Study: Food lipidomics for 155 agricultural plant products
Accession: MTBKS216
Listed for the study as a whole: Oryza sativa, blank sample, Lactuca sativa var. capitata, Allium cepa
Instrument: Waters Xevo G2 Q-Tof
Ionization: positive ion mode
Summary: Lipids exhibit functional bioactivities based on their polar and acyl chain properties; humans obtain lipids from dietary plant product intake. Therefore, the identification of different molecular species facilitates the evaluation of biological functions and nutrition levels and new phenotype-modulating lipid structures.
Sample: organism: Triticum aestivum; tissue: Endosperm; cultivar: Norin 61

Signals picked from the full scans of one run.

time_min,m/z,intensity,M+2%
1.44,141.0926,1.1e3,-
1.44,171.1502,1.0e3,-
1.44,171.0678,9.4e2,-
1.44,201.1135,8.2e2,-
1.45,188.9546,1.4e3,-
1.45,255.1591,1.1e3,-
1.45,253.1439,1.1e3,-
1.45,247.2298,6.4e2,-
1.45,167.1068,1.1e3,-
1.45,262.1630,8.5e2,-
1.45,258.1379,8.2e2,-
1.45,287.2193,7.0e2,-
1.45,228.1340,6.6e2,-
1.45,271.1509,6.1e2,-
1.45,225.1500,5.9e2,-
1.46,188.9621,1.3e3,-
1.46,260.1508,1.2e3,-
1.46,137.0994,9.7e2,-
1.46,255.1937,7.1e2,-
1.46,391.2846,6.9e2,-
1.46,570.4527,6.0e2,-
1.46,269.2487,1.7e3,-
1.46,255.1618,1.2e3,-
1.46,139.0506,8.5e2,-
1.46,269.1393,8.5e2,-
1.46,199.0994,8.3e2,-
1.46,185.0815,7.5e2,-
1.46,166.9571,5.8e2,-
1.47,170.1265,1.6e3,-
1.47,197.1562,1.1e3,-
1.47,179.1421,6.9e2,-
1.47,300.1813,6.0e2,-
1.48,123.0819,1.7e3,-
1.48,231.1250,6.4e2,-
1.48,253.1061,6.1e2,-
1.48,295.1924,6.0e2,-
1.48,229.1087,5.9e2,-
1.48,288.1817,1.0e3,-
1.48,245.1330,5.9e2,-
1.49,253.1474,9.2e2,-
1.49,241.1462,8.2e2,-
1.49,257.1385,7.6e2,-
1.49,225.1176,6.5e2,-
1.50,274.1636,9.9e2,-
1.50,319.2251,8.5e2,-
1.50,214.1165,7.3e2,-
1.50,139.0533,6.8e2,-
1.50,165.0919,6.2e2,-
1.51,243.1220,7.3e2,-
1.52,280.1638,1.4e3,-
1.52,262.1667,1.3e3,-
1.52,227.1992,9.4e2,-
1.52,245.1428,7.7e2,-
1.52,111.0871,7.6e2,-
1.52,139.0472,7.4e2,-
1.52,109.0674,7.3e2,-
1.52,197.1592,7.0e2,-
1.52,181.1210,6.5e2,-
1.52,296.2287,5.9e2,-
1.53,150.0279,8.4e2,-
1.54,225.1133,1.1e3,-
1.54,209.1172,1.1e3,-
1.54,277.2170,1.7e3,-
1.54,151.0988,5.9e2,-
1.55,171.1523,1.1e3,-
1.55,316.2825,8.3e2,-
1.55,127.0775,7.2e2,-
1.55,107.0721,6.4e2,-
1.56,318.1934,8.8e2,-
1.56,223.1353,8.2e2,-
1.56,185.1210,8.1e2,-
1.56,155.0721,5.9e2,-
1.57,195.1372,8.9e2,-
1.57,227.2037,8.3e2,-
1.57,129.1065,7.4e2,-
1.57,267.1646,6.8e2,-
1.57,237.1822,6.1e2,-
1.58,321.2350,9.1e2,-
1.58,300.2757,7.5e2,-
1.58,201.1175,7.4e2,-
1.58,255.1218,7.1e2,-
1.58,139.1100,6.2e2,-
1.58,201.1095,8.6e2,-
1.58,211.0991,7.0e2,-
1.58,255.2364,6.7e2,-
1.58,318.3071,6.1e2,-
1.59,179.1093,5.9e2,-
1.60,271.1539,9.9e2,-
1.60,271.2286,8.7e2,-
1.60,253.2179,7.3e2,-
1.60,204.1256,6.1e2,-
1.61,139.0772,1.1e3,-
1.61,195.1307,1.1e3,-
1.61,391.2812,9.6e2,-
1.61,229.1045,9.3e2,-
1.61,255.1267,8.9e2,-
1.61,239.1654,6.7e2,-
1.62,197.1165,1.2e3,-
1.62,251.1830,1.1e3,-
1.62,211.0944,9.8e2,-
